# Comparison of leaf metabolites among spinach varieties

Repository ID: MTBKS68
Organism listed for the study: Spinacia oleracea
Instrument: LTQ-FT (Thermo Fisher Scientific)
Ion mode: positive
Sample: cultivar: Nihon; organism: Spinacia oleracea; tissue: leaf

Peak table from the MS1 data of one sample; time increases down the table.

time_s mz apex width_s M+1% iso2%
272 610.212 9.5e3 153 - -
274 382.029 3.0e4 266 - -
274 189.019 1.8e4 12 - -
274 1115.556 1.8e4 107 - -
274 1080.554 1.5e4 53 - -
274 541.617 1.4e4 54 - -
274 751.070 1.2e4 20 - -
274 1139.657 1.1e4 63 - -
275 812.421 2.8e4 135 - -
275 539.619 1.6e4 10 - -
275 1081.218 1.5e4 14 - -
275 1219.559 1.0e4 32 - -
275 540.934 1.0e4 76 - -
275 379.032 8.8e3 22 - -
275 377.035 6.7e3 14 - -
279 235.177 2.6e4 22 - -
279 189.017 1.1e4 20 - -
279 405.452 9.9e3 18 - -
279 812.920 9.0e3 94 - -
279 553.582 5.1e3 25 - -
281 540.620 1.4e4 12 - -
281 405.461 1.3e4 62 - -
281 377.048 7.9e3 11 - -
285 188.019 1.5e4 10 - -
291 309.998 3.3e4 19 - -
291 188.019 2.5e4 38 - -
291 610.267 2.0e4 28 - -
291 553.931 2.0e4 73 - -
291 189.018 1.9e4 32 - -
291 540.955 1.3e4 15 - -
291 609.243 1.3e4 15 - -
291 579.270 1.0e4 35 - -
291 117.590 9.3e3 18 - -
291 405.467 5.3e3 27 - -
291 611.299 4.5e3 52 - -
292 548.269 1.2e4 42 - -
292 986.309 1.2e4 62 - -
292 811.940 8.4e3 21 - -
294 469.354 1.0e4 45 - -
296 834.409 7.5e3 20 - -
299 359.750 1.1e4 54 - -
300 308.001 4.0e4 25 - -
304 380.039 8.2e3 25 - -
306 1080.554 1.3e4 31 - -
306 561.935 7.1e3 19 - -
309 304.637 1.2e4 14 - -
309 269.809 9.4e3 31 - -
309 608.268 7.6e3 81 - -
309 394.306 7.2e3 19 - -
309 570.311 5.0e3 27 - -
312 541.290 5.4e3 15 - -
316 810.348 1.9e4 22 - -
316 377.047 7.8e3 19 - -
316 382.040 3.7e3 18 - -
318 415.198 2.5e4 22 - -
318 189.018 1.9e4 7 - -
318 405.209 1.8e4 81 - -
318 376.023 1.3e4 27 - -
318 540.955 1.1e4 12 - -
318 810.470 8.7e3 13 86 -
318 405.218 6.2e3 12 - -
318 405.465 5.1e3 20 - -
319 309.998 3.6e4 32 - -
319 610.267 2.3e4 24 27 -
319 641.271 1.3e4 42 - -
319 304.637 1.2e4 22 - -
319 311.995 1.2e4 118 - -
319 545.944 9.9e3 10 - -
319 987.315 9.1e3 10 - -
319 405.468 5.5e3 44 - -
321 308.001 4.2e4 42 - -
321 305.143 9.5e3 50 - -
321 376.048 9.4e3 50 - -
321 1219.562 8.1e3 23 - -
321 235.174 4.0e3 29 - -
326 405.204 8.1e3 31 - -
327 539.622 1.4e4 29 - -
327 269.813 9.5e3 50 - -
333 188.020 1.8e4 35 - -
333 189.019 1.1e4 35 - -
336 415.198 3.5e4 32 - -
336 810.464 2.0e4 13 - -
336 189.018 2.0e4 21 - -
336 405.460 1.2e4 20 - -
339 612.290 1.4e4 33 - -
339 304.637 1.1e4 12 - -
339 1125.687 9.9e3 52 - -
339 551.352 9.2e3 54 - -
341 579.270 1.0e4 37 - -
341 1140.657 8.3e3 15 - -
343 553.931 2.1e4 38 - -
343 612.208 1.2e4 54 - -
343 610.315 2.7e3 15 - -
344 812.421 2.2e4 37 - -
344 188.019 2.0e4 20 - -
344 394.314 9.2e3 10 - -
344 834.408 8.8e3 23 - -
344 117.590 8.3e3 31 - -
344 469.354 7.9e3 18 - -
344 811.451 5.7e3 22 - -
